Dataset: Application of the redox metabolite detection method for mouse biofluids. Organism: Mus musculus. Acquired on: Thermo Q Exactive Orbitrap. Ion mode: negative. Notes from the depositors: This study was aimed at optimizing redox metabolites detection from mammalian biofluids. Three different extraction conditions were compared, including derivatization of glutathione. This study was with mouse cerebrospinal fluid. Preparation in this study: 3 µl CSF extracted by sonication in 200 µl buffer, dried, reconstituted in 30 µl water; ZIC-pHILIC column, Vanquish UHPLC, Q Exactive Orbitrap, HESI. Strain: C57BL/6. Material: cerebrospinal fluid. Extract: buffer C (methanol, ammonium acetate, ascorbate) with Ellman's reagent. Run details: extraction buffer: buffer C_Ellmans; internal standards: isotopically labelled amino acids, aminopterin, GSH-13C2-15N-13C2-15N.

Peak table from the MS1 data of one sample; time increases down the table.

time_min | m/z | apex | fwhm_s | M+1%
11.89 | 118.942 | 3.7e5 | 20 | -
11.89 | 790.942 | 3.1e5 | 7 | -
11.89 | 216.015 | 3.1e5 | 15 | -
11.89 | 426.937 | 3.0e5 | 5 | 20
11.89 | 216.909 | 2.4e5 | 11 | -
11.89 | 570.998 | 2.0e5 | 3 | -
11.89 | 367.052 | 1.7e5 | 5 | 10
11.89 | 259.985 | 1.1e5 | 4 | -
11.89 | 375.038 | 1.0e5 | 3 | -
11.89 | 260.993 | 1.0e5 | 5 | -
11.89 | 362.037 | 9.8e4 | 10 | -
11.89 | 123.009 | 9.3e4 | 13 | -
11.89 | 332.063 | 9.3e4 | 3 | -
11.89 | 362.993 | 8.1e4 | 4 | -
11.89 | 278.999 | 8.1e4 | 4 | -
11.89 | 295.885 | 5.8e4 | 4 | -
11.97 | 108.004 | 3.3e5 | 18 | -
11.97 | 169.014 | 6.4e4 | 68 | -
11.99 | 257.981 | 6.1e5 | 4 | 13
11.99 | 426.937 | 5.7e5 | 4 | 14
11.99 | 570.998 | 4.1e5 | 4 | -
11.99 | 359.043 | 2.9e5 | 7 | -
11.99 | 259.984 | 2.2e5 | 4 | -
11.99 | 351.057 | 1.7e5 | 3 | -
11.99 | 260.992 | 1.7e5 | 4 | -
11.99 | 332.062 | 1.5e5 | 4 | -
11.99 | 275.013 | 1.1e5 | 4 | -
11.99 | 364.991 | 1.1e5 | 4 | -
11.99 | 276.987 | 9.3e4 | 4 | -
11.99 | 548.991 | 8.8e4 | 16 | 37
11.99 | 321.985 | 8.3e4 | 7 | -
11.99 | 416.947 | 7.6e4 | 4 | -
11.99 | 350.975 | 6.8e4 | 4 | -
11.99 | 278.998 | 6.4e4 | 4 | -
11.99 | 365.993 | 6.2e4 | 4 | -
12.00 | 106.996 | 7.6e5 | 13 | -
12.04 | 215.978 | 1.1e5 | 26 | -
12.04 | 474.898 | 6.4e4 | 24 | -
12.08 | 123.999 | 8.5e5 | 13 | 6
12.08 | 197.971 | 8.9e4 | 11 | -
12.11 | 257.981 | 1.1e6 | 4 | 12
12.11 | 197.977 | 5.0e5 | 11 | -
12.11 | 426.938 | 4.7e5 | 4 | -
12.11 | 259.984 | 3.3e5 | 4 | -
12.11 | 351.057 | 2.8e5 | 4 | -
12.11 | 90.971 | 2.2e5 | 173 | -
12.11 | 260.993 | 1.7e5 | 4 | -
12.11 | 332.062 | 1.5e5 | 4 | -
12.11 | 364.991 | 1.3e5 | 4 | -
12.11 | 416.947 | 1.1e5 | 5 | -
12.11 | 367.052 | 1.0e5 | 4 | -
12.11 | 275.013 | 1.0e5 | 6 | -
12.11 | 362.994 | 1.0e5 | 7 | -
12.11 | 321.985 | 9.2e4 | 4 | -
12.11 | 381.982 | 9.2e4 | 4 | -
12.11 | 278.999 | 8.8e4 | 4 | -
12.11 | 428.933 | 8.5e4 | 5 | -
12.11 | 350.976 | 8.4e4 | 4 | -
12.11 | 229.987 | 8.0e4 | 6 | -
12.11 | 168.013 | 7.9e4 | 151 | -
12.11 | 410.960 | 7.4e4 | 5 | -
12.11 | 253.944 | 6.3e4 | 19 | -
12.11 | 295.885 | 6.2e4 | 4 | -
12.11 | 365.994 | 5.9e4 | 7 | -
12.13 | 460.900 | 2.7e5 | 26 | 19
12.13 | 286.919 | 2.2e5 | 55 | -
12.15 | 91.022 | 8.7e5 | 9 | 3
12.15 | 108.004 | 6.3e5 | 20 | -
12.15 | 128.035 | 2.4e5 | 177 | -
12.15 | 459.906 | 9.3e4 | 25 | -
12.15 | 153.990 | 6.9e4 | 17 | -
12.15 | 122.025 | 6.3e4 | 138 | -
12.15 | 92.022 | 6.1e4 | 459 | -
12.15 | 136.994 | 6.0e4 | 26 | -
12.19 | 197.978 | 5.7e5 | 22 | -
12.19 | 219.969 | 3.4e5 | 24 | 9
12.19 | 100.986 | 2.2e5 | 214 | -
12.19 | 197.973 | 1.8e5 | 17 | -
12.19 | 259.961 | 1.6e5 | 22 | -
12.19 | 382.965 | 1.5e5 | 44 | -
12.19 | 325.933 | 7.5e4 | 15 | -
12.22 | 426.938 | 8.2e5 | 4 | 15
12.22 | 169.992 | 7.4e5 | 15 | -
12.22 | 143.108 | 5.9e5 | 153 | -
12.22 | 199.991 | 5.6e5 | 24 | 9
12.22 | 151.994 | 5.3e5 | 24 | -
12.22 | 458.903 | 5.3e5 | 26 | -
12.22 | 122.991 | 4.5e5 | 22 | -
12.22 | 260.992 | 3.9e5 | 3 | -
12.22 | 121.030 | 3.2e5 | 81 | -
12.22 | 138.986 | 2.9e5 | 9 | -
12.22 | 110.991 | 2.9e5 | 22 | -
12.22 | 364.991 | 2.8e5 | 4 | 38
12.22 | 351.057 | 2.5e5 | 7 | -
12.22 | 332.063 | 2.5e5 | 3 | -
12.22 | 416.947 | 2.1e5 | 3 | -
12.22 | 321.985 | 1.5e5 | 7 | -
12.22 | 278.999 | 1.5e5 | 3 | -
12.22 | 229.987 | 1.4e5 | 3 | -
12.22 | 277.996 | 1.2e5 | 8 | -
